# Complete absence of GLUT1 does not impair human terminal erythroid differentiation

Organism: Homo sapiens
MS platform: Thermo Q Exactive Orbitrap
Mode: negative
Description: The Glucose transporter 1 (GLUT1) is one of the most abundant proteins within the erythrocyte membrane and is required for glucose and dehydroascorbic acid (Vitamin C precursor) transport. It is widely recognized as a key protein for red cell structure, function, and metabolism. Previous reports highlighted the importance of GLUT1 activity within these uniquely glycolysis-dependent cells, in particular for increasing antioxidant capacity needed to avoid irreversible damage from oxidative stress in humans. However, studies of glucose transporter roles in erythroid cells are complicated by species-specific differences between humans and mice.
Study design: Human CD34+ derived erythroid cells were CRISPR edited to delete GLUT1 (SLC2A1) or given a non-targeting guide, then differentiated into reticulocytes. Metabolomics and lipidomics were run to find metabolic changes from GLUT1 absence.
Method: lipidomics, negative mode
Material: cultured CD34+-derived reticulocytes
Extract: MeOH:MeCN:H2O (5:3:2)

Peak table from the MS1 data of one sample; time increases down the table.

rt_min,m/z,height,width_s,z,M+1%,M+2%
0.76,464.3016,2.2e4,2,-,-,-
0.76,267.1714,2.0e4,29,-,-,-
0.76,163.0608,1.8e4,16,-,-,-
0.76,381.0089,1.8e4,23,-,-,-
0.76,1176.1799,1.4e4,8,-,-,-
0.76,259.1204,1.2e4,2,-,-,-
0.77,141.0214,2.9e4,8,-,-,-
0.77,199.1081,1.7e4,29,-,-,-
0.77,195.0769,1.4e4,13,-,-,-
0.77,133.0508,1.3e4,9,-,-,-
0.77,209.0927,2.3e4,60,-,-,-
0.77,301.1442,1.4e4,4,-,-,-
0.77,270.2520,1.3e4,7,-,-,-
0.78,255.1349,3.0e4,62,-,-,-
0.78,193.1087,2.4e4,39,-,-,-
0.78,238.1194,1.9e4,18,-,-,-
0.78,138.0660,1.8e4,39,-,-,-
0.78,294.1794,1.7e4,8,-,-,-
0.78,195.8545,1.1e4,2,-,-,-
0.79,153.1022,1.3e5,74,1,11,-
0.79,212.1036,4.5e4,77,-,-,-
0.79,152.0706,3.0e4,169,-,-,-
0.79,250.1196,2.7e4,29,-,-,-
0.79,157.0508,2.5e4,33,-,-,-
0.79,218.1295,1.4e4,3,-,-,-
0.79,237.0814,1.3e4,7,-,-,-
0.79,229.1441,1.3e4,12,-,-,-
0.79,273.1355,1.2e4,13,-,-,-
0.79,167.1179,1.2e4,5,-,-,-
0.79,210.1130,1.1e4,3,-,-,-
0.79,196.0972,1.6e4,19,-,-,-
0.79,160.0507,1.4e4,13,-,-,-
0.79,311.1500,1.3e4,2,-,-,-
0.79,142.0861,1.3e4,2,-,-,-
0.80,141.0194,5.2e4,2,-,-,-
0.80,331.1529,2.1e4,3,-,-,-
0.80,164.0707,2.0e4,21,-,-,-
0.80,243.1348,1.2e4,3,-,-,-
0.80,198.1242,1.2e4,10,-,-,-
0.81,222.1244,4.7e4,47,-,-,-
0.81,159.0666,2.9e4,35,-,-,-
0.81,171.1130,2.6e4,63,-,-,-
0.81,391.1739,2.2e4,3,-,-,-
0.81,175.0868,2.2e4,48,-,-,-
0.81,219.1246,2.0e4,39,-,-,-
0.81,132.0443,1.4e4,11,-,-,-
0.81,241.1443,1.3e4,3,-,-,-
0.81,151.0389,1.0e4,2,-,-,-
0.81,150.0661,1.3e5,62,-,-,-
0.81,127.0864,9.2e4,53,-,-,-
0.81,183.1131,8.9e4,66,-,-,-
0.81,194.0928,3.9e4,48,-,-,-
0.81,206.0928,3.5e4,45,-,-,-
0.81,165.1024,2.8e4,83,-,-,-
0.81,213.1240,2.7e4,40,-,-,-
0.81,192.0770,2.5e4,44,-,-,-
0.81,144.0556,2.1e4,41,-,-,-
0.81,237.1354,1.5e4,12,-,-,-
0.81,223.1195,1.3e4,9,-,-,-
0.81,207.1245,1.3e4,6,-,-,-
0.81,212.1401,1.3e4,5,-,-,-
0.81,161.0821,1.1e4,4,-,-,-
0.82,1177.1781,1.6e4,12,-,-,-
0.82,206.1292,1.4e4,10,-,-,-
0.83,231.1751,5.4e4,5,-,-,-
0.83,140.0817,2.3e4,48,-,-,-
0.83,281.1758,2.2e4,9,-,-,-
0.83,192.8530,1.2e4,6,-,-,-
0.83,187.8840,1.1e4,5,-,-,-
0.83,218.9580,1.1e4,5,-,-,-
0.84,178.8581,1.2e5,26,-,-,-
0.84,209.8493,4.6e4,28,-,-,-
0.84,172.0970,3.4e4,63,-,-,-
0.84,146.0712,3.2e4,47,-,-,-
0.84,139.0500,2.2e4,53,-,-,-
0.84,145.0508,1.9e4,27,-,-,-
0.84,198.8559,1.6e4,8,-,-,-
0.84,195.1383,1.5e4,5,-,-,-
0.84,875.1443,1.3e4,7,-,-,-
0.84,169.0973,6.8e4,85,-,-,-
0.84,154.0975,2.6e4,48,-,-,-
0.84,200.9540,1.1e4,5,-,-,-
0.85,179.8593,7.0e4,26,-,-,-
0.85,182.8558,6.3e4,27,-,-,-
0.85,210.8483,4.8e4,24,-,-,-
0.85,208.8482,3.3e4,27,-,-,-
0.85,968.1934,1.8e4,16,-,-,-
0.86,176.8581,8.9e4,27,-,-,-
0.86,212.8490,6.9e4,27,-,-,-
0.86,184.8579,2.7e4,28,-,-,-
0.86,327.1813,2.4e4,4,-,-,-
0.86,187.0091,1.4e4,10,-,-,-
0.87,280.9495,1.2e4,7,-,-,-
0.88,174.8600,1.2e5,27,-,-,-
0.88,218.0931,1.6e4,12,-,-,-
0.88,219.1135,1.6e4,40,-,-,-
0.89,143.0451,1.3e5,70,-,-,-
0.89,164.0819,1.2e5,53,-,-,-
0.89,149.0709,1.0e5,65,-,-,-
0.89,197.0925,5.1e4,73,-,-,-
0.89,188.0821,3.9e4,46,-,-,-
0.89,150.8885,3.1e4,26,-,-,-
0.89,147.0553,3.0e4,49,-,-,-
0.89,275.1513,2.1e4,44,-,-,-
0.89,235.1198,2.0e4,40,-,-,-
0.89,177.0661,1.8e4,45,-,-,-
0.89,240.1353,1.4e4,9,-,-,-
0.89,198.0879,1.3e4,11,-,-,-
0.89,172.1050,1.3e4,8,-,-,-
0.89,254.1508,1.2e4,4,-,-,-
0.89,241.1087,1.1e4,4,-,-,-
0.89,224.1037,1.1e4,3,-,-,-
0.89,182.8607,8.0e4,28,-,-,-
0.89,181.0974,7.7e4,81,-,-,-
0.89,139.0866,4.3e4,87,-,-,-
0.89,248.1404,4.0e4,46,-,-,-
0.89,197.1289,3.5e4,65,-,-,-
0.89,152.0818,2.8e4,48,-,-,-
0.89,263.1653,2.7e4,5,-,-,-
0.89,198.1129,2.4e4,61,-,-,-
0.89,215.0927,2.3e4,62,-,-,-
0.89,241.1555,1.7e4,18,-,-,-
0.89,307.1551,1.7e4,2,-,-,-
0.89,173.0711,1.5e4,14,-,-,-
0.89,173.0922,1.3e4,13,-,-,-
0.89,308.1617,1.2e4,5,-,-,-
0.89,249.1493,1.2e4,5,-,-,-
0.89,200.1286,1.0e4,2,-,-,-
0.89,195.8547,1.0e4,4,-,-,-
0.90,295.1552,1.2e4,2,-,-,-
0.90,167.1180,1.1e4,2,-,-,-
0.91,180.8550,4.0e4,25,-,-,-
0.91,270.2155,1.4e4,7,-,-,-
0.91,239.2012,1.2e4,14,-,-,-
0.91,238.9124,1.1e4,5,-,-,-
0.91,154.1056,1.1e4,6,-,-,-
0.91,151.0388,1.1e4,3,-,-,-
0.92,391.1739,2.9e4,4,-,-,-
0.92,301.1444,1.9e4,9,-,-,-
0.92,213.1129,1.3e4,4,-,-,-
0.92,210.1130,1.2e4,7,-,-,-
0.93,206.8501,4.1e4,25,-,-,-
0.93,189.9788,1.2e4,2,-,-,-
0.93,270.2519,1.1e4,2,-,-,-
0.93,265.0499,1.0e4,4,-,-,-
0.93,150.0743,9.7e3,3,-,-,-
0.93,225.1855,2.2e4,58,-,-,-
0.93,204.0258,1.4e4,11,-,-,-
0.94,211.8500,2.6e4,26,-,-,-
0.94,265.1807,2.0e4,5,-,-,-
0.94,202.9868,1.6e4,24,-,-,-
0.95,289.1446,3.0e4,3,-,-,-
0.95,258.9130,1.5e4,5,-,-,-
0.95,229.1805,1.4e4,2,-,-,-
0.95,239.1282,1.3e4,15,-,-,-
0.95,221.1178,1.3e4,3,-,-,-
0.95,561.9079,1.0e4,3,-,-,-
0.95,249.1131,9.5e4,3,-,-,-
0.96,215.1647,1.8e4,5,-,-,-
0.97,375.1581,6.9e4,4,-,-,-
0.97,377.1552,2.1e4,4,-,-,-
0.97,134.8954,2.0e4,8,-,-,-
0.98,270.2075,5.9e4,3,-,-,-
0.98,169.1224,3.2e4,29,-,-,-
0.98,193.8541,2.4e4,23,-,-,-
0.98,236.9915,1.7e4,19,-,-,-
0.98,227.1286,1.3e4,15,-,-,-
0.99,177.8591,1.3e5,28,-,-,-
0.99,191.0819,2.9e4,48,-,-,-
0.99,137.8906,2.9e4,22,-,-,-
0.99,167.1067,2.5e4,6,-,-,-
0.99,142.0862,1.5e4,38,-,-,-
0.99,150.0008,1.3e4,36,-,-,-
1.00,391.1528,1.1e5,3,1,22,-
1.00,197.1539,9.3e4,4,-,-,-
1.00,192.1142,9.0e4,5,-,-,-
1.00,193.1590,8.1e4,4,-,-,-
1.00,249.1858,8.0e4,3,-,-,-
1.00,356.1716,6.3e4,3,-,-,-
1.00,241.1443,5.9e4,4,-,-,-
1.00,209.1289,5.5e4,77,-,-,-
1.00,224.1403,3.3e4,50,-,-,-
1.00,250.1196,2.8e4,18,-,-,-
1.00,361.1635,2.7e4,2,-,-,-
1.00,214.8459,2.3e4,27,-,-,-
1.00,231.1346,2.2e4,61,-,-,-
1.00,226.1194,1.8e4,29,-,-,-
1.00,138.0184,1.8e4,51,-,-,-
1.00,1117.2087,1.7e4,4,-,-,-
1.00,1028.1594,1.7e4,16,-,-,-
1.00,413.1344,1.6e4,2,-,-,-
1.01,329.1524,1.5e5,3,1,19,34
1.01,393.1009,1.2e5,3,1,22,-
1.01,291.1602,8.9e4,3,-,-,-
1.01,457.1821,7.6e4,3,-,-,-
1.01,185.5543,5.8e4,3,-,-,-
1.01,378.1528,4.5e4,3,-,-,-
1.01,367.1059,3.0e4,7,-,-,-
1.01,181.8563,2.7e4,25,-,-,-
1.01,262.1560,2.7e4,45,-,-,-
1.01,177.0910,2.7e4,3,-,-,-
1.01,218.0943,2.5e4,3,-,-,-
1.01,487.0999,2.4e4,7,-,-,-
1.01,473.2390,2.3e4,4,-,-,-
1.01,219.1750,2.0e4,3,-,-,-
1.01,264.1353,2.0e4,39,-,-,-
1.01,448.0039,1.9e4,10,-,-,-
1.01,875.1444,1.7e4,5,-,-,-
1.01,205.1227,1.7e4,3,-,-,-
1.01,157.0609,1.4e4,31,-,-,-
1.01,594.1223,1.3e4,6,-,-,-
1.02,214.8510,3.0e4,26,-,-,-
1.02,297.1708,2.2e4,3,-,-,-
1.02,565.0475,2.1e4,7,-,-,-
1.02,168.0657,1.9e4,56,-,-,-
1.02,142.0498,1.8e4,53,-,-,-
1.02,193.0646,1.6e4,4,-,-,-
1.02,198.9749,1.5e4,3,-,-,-
1.03,179.8561,3.2e4,27,-,-,-
1.03,745.1395,1.3e4,28,-,-,-
1.03,402.9971,1.3e4,6,-,-,-
1.03,210.9308,6.2e4,41,-,-,-
1.03,278.9813,5.3e4,9,-,-,-
1.03,194.8531,2.4e4,23,-,-,-
1.03,428.0263,2.0e4,3,-,-,-
1.03,187.8841,1.7e4,3,-,-,-
1.03,254.0895,1.5e4,7,-,-,-
1.03,202.1078,1.5e4,29,-,-,-
1.03,196.0972,1.5e4,28,-,-,-
1.03,284.0302,1.5e4,3,-,-,-
1.04,211.9287,1.1e5,45,-,-,-
1.04,135.8936,8.2e4,21,-,-,-
1.04,163.8393,7.7e4,12,-,-,-
1.04,322.0690,6.1e4,8,-,-,-
1.04,155.8645,4.3e4,11,-,-,-
1.04,237.0786,3.6e4,8,-,-,-
1.04,662.1022,3.5e4,7,-,-,-
1.04,212.9270,3.1e4,41,-,-,-
1.04,335.0895,2.3e4,12,-,-,-
1.04,168.8353,2.0e4,19,-,-,-
1.04,362.9817,2.0e4,12,-,-,-
1.04,227.0646,1.9e4,4,-,-,-
1.04,305.0686,1.8e4,7,-,-,-
1.04,236.0791,1.8e4,6,-,-,-
1.04,172.8293,1.8e4,8,-,-,-
1.04,132.0290,1.7e4,5,-,-,-
1.04,163.0603,1.5e4,28,-,-,-
1.05,320.0622,8.7e4,10,-,-,-
1.05,606.0745,7.9e4,8,-,-,-
1.05,235.9782,5.6e4,35,-,-,-
1.05,242.0513,4.0e4,8,-,-,-
1.05,237.0813,3.8e4,8,-,-,-
1.05,196.8539,3.5e4,26,-,-,-
1.05,132.8990,3.5e4,20,-,-,-
1.05,190.8550,2.0e4,25,-,-,-
1.05,147.0664,1.6e4,9,-,-,-
1.05,173.0711,1.6e4,6,-,-,-
1.05,209.0595,1.5e4,5,-,-,-
1.05,198.0879,1.5e4,9,-,-,-
1.05,237.0714,1.3e4,4,-,-,-
1.05,289.1669,1.3e4,9,-,-,-
1.05,165.8363,7.4e4,13,-,-,-
1.05,211.0752,7.0e4,8,-,-,-
1.05,328.0585,6.8e4,8,-,-,-
1.05,401.0974,3.7e4,8,-,-,-
1.05,540.0538,3.0e4,8,-,-,-
1.05,141.0215,2.6e4,15,-,-,-
1.05,311.0241,2.0e4,10,-,-,-
1.05,628.0556,1.6e4,3,-,-,-
1.05,201.1490,1.5e4,27,-,-,-
1.05,252.0738,1.3e4,5,-,-,-
1.05,195.8547,1.3e4,4,-,-,-
1.06,153.8675,6.6e4,11,-,-,-
1.06,307.0802,4.2e4,8,-,-,-
1.06,167.8333,2.5e4,9,-,-,-
1.06,144.8652,1.5e4,8,-,-,-
1.06,237.1039,1.5e4,2,-,-,-
1.07,164.0203,4.7e4,62,-,-,-
1.07,607.0777,1.7e4,3,-,-,-
1.07,199.1082,1.6e4,27,-,-,-
1.07,132.9223,1.5e4,21,-,-,-
1.08,226.1809,3.0e4,3,-,-,-
1.08,286.2026,2.6e4,3,-,-,-
1.08,209.1178,1.4e4,21,-,-,-
1.08,204.9398,1.3e4,5,-,-,-
1.09,392.2209,4.1e4,9,-,-,-
1.09,132.0443,1.3e4,25,-,-,-
1.09,189.1025,9.6e3,2,-,-,-
1.10,239.1286,1.5e5,3,1,12,-
1.10,170.8323,3.0e4,16,-,-,-
1.10,247.1200,1.4e4,6,-,-,-
1.10,245.1504,1.3e4,25,-,-,-
1.10,176.0919,1.1e4,4,-,-,-
1.10,201.0769,1.1e4,4,-,-,-
1.10,160.0969,1.0e4,7,-,-,-
1.11,251.1651,1.3e4,7,-,-,-
1.11,308.1617,1.0e4,15,-,-,-
1.12,968.1943,1.7e4,27,-,-,-
1.12,273.1353,1.3e4,5,-,-,-
1.12,159.0139,1.2e4,24,-,-,-
1.12,310.1765,9.7e3,4,-,-,-
1.12,198.1243,9.6e3,3,-,-,-
1.12,244.1552,8.9e3,3,-,-,-
1.12,201.1126,2.7e4,59,-,-,-
1.12,526.2229,2.4e4,2,-,-,-
1.12,243.1349,1.2e4,14,-,-,-
1.14,307.1552,1.6e4,2,-,-,-
1.14,214.1525,1.1e4,6,-,-,-
1.15,362.9699,9.4e4,3,-,-,-
1.15,269.1508,4.3e4,66,-,-,-
1.15,296.9779,1.6e4,2,-,-,-
1.15,207.1384,1.5e4,21,-,-,-
1.15,238.1559,1.5e4,13,-,-,-
1.15,253.1556,1.1e4,12,-,-,-
1.15,211.0974,1.1e4,12,-,-,-
1.15,167.0897,9.9e3,7,-,-,-
1.15,266.9889,3.4e4,3,-,-,-
1.15,467.3013,2.0e4,2,-,-,-
1.15,149.0597,1.5e4,26,-,-,-
1.15,242.0053,1.3e4,25,-,-,-
1.15,1028.1573,1.3e4,11,-,-,-
1.15,335.2231,1.2e4,4,-,-,-
1.15,894.1578,1.2e4,4,-,-,-
1.15,261.1357,1.1e4,6,-,-,-
1.15,158.0894,1.1e4,11,-,-,-
1.15,235.1449,1.0e4,5,-,-,-
1.15,143.1124,9.8e3,9,-,-,-
1.15,141.0215,9.5e3,5,-,-,-
1.15,233.1293,8.6e3,2,-,-,-
1.16,227.1076,3.6e4,4,-,-,-
1.16,172.1050,1.6e4,26,-,-,-
1.16,297.1709,1.3e4,2,-,-,-
1.16,210.1130,1.3e4,24,-,-,-
1.16,173.0712,1.2e4,18,-,-,-
1.16,267.1352,1.1e4,4,-,-,-
1.16,269.1760,9.5e3,12,-,-,-
1.17,1175.1797,1.3e4,20,-,-,-
1.17,817.1577,1.1e4,5,-,-,-
1.18,601.1658,1.9e4,2,-,-,-
1.18,669.4015,1.9e4,3,-,-,-
1.18,1117.2124,1.3e4,24,-,-,-
1.18,1227.3388,1.3e5,2,1,82,32
1.18,569.1727,5.7e4,3,1,32,-
1.18,614.1732,4.9e4,3,1,33,-
1.18,695.1690,4.1e4,2,-,-,-
1.18,267.1141,3.7e4,2,-,-,-
1.18,711.1428,1.9e4,2,-,-,-
1.18,969.1928,1.2e4,3,-,-,-
1.18,659.1718,1.2e4,2,-,-,-
1.18,201.0172,1.2e4,22,-,-,-
1.18,128.0704,9.8e3,7,-,-,-
1.18,257.1397,8.5e3,4,-,-,-
1.20,239.1262,8.4e4,3,-,-,-
1.20,334.0830,1.8e4,3,-,-,-
1.20,333.0855,1.7e4,2,-,-,-
1.20,299.1354,1.5e4,3,-,-,-
1.20,287.1512,1.0e4,7,-,-,-
1.20,214.1082,9.9e3,6,-,-,-
1.20,237.8710,9.9e3,3,-,-,-
1.20,394.2364,2.7e4,12,-,-,-
1.20,218.9579,1.2e4,20,-,-,-
1.20,182.9496,1.1e4,18,-,-,-
1.20,206.1293,1.0e4,6,-,-,-
1.20,167.1068,9.6e3,12,-,-,-
1.21,235.9687,1.9e4,7,-,-,-
1.21,174.0011,1.0e4,7,-,-,-
1.22,237.9729,1.6e4,11,-,-,-
1.22,162.0187,1.3e4,19,-,-,-
1.22,159.9779,9.8e3,3,-,-,-
1.22,139.0753,9.3e3,8,-,-,-
1.22,273.1353,9.2e3,4,-,-,-
1.22,218.0933,8.8e3,3,-,-,-
1.22,178.0614,8.6e3,5,-,-,-
1.22,219.1750,7.7e4,3,1,15,-
1.22,181.1227,1.2e4,8,-,-,-
1.22,141.0546,1.2e4,19,-,-,-
1.22,153.0547,8.6e3,2,-,-,-
1.23,291.1604,1.2e4,3,-,-,-
1.23,198.0769,9.3e3,5,-,-,-
1.24,409.2233,1.4e4,2,-,-,-
1.24,221.0816,1.2e4,15,-,-,-
1.24,204.9399,1.1e4,7,-,-,-
1.24,212.9101,1.3e4,15,-,-,-
1.24,234.1579,1.2e4,19,-,-,-
1.24,167.1181,1.0e4,8,-,-,-
1.24,242.1841,9.6e3,4,-,-,-
1.24,134.0712,8.6e3,3,-,-,-
1.25,199.0971,2.0e4,58,-,-,-
1.25,187.0091,1.9e4,26,-,-,-
1.25,277.1447,1.5e4,3,-,-,-
1.25,1158.1702,1.1e4,4,-,-,-
1.25,160.0969,9.5e3,8,-,-,-
1.25,301.1666,9.0e3,4,-,-,-
1.26,350.2338,2.4e4,2,-,-,-
1.26,1116.2134,1.5e4,26,-,-,-
1.26,239.0669,8.3e3,3,-,-,-
1.26,267.1141,5.2e4,3,-,-,-
1.26,174.9916,3.6e4,58,-,-,-
1.26,153.0910,1.3e4,24,-,-,-
1.26,238.1195,1.1e4,3,-,-,-
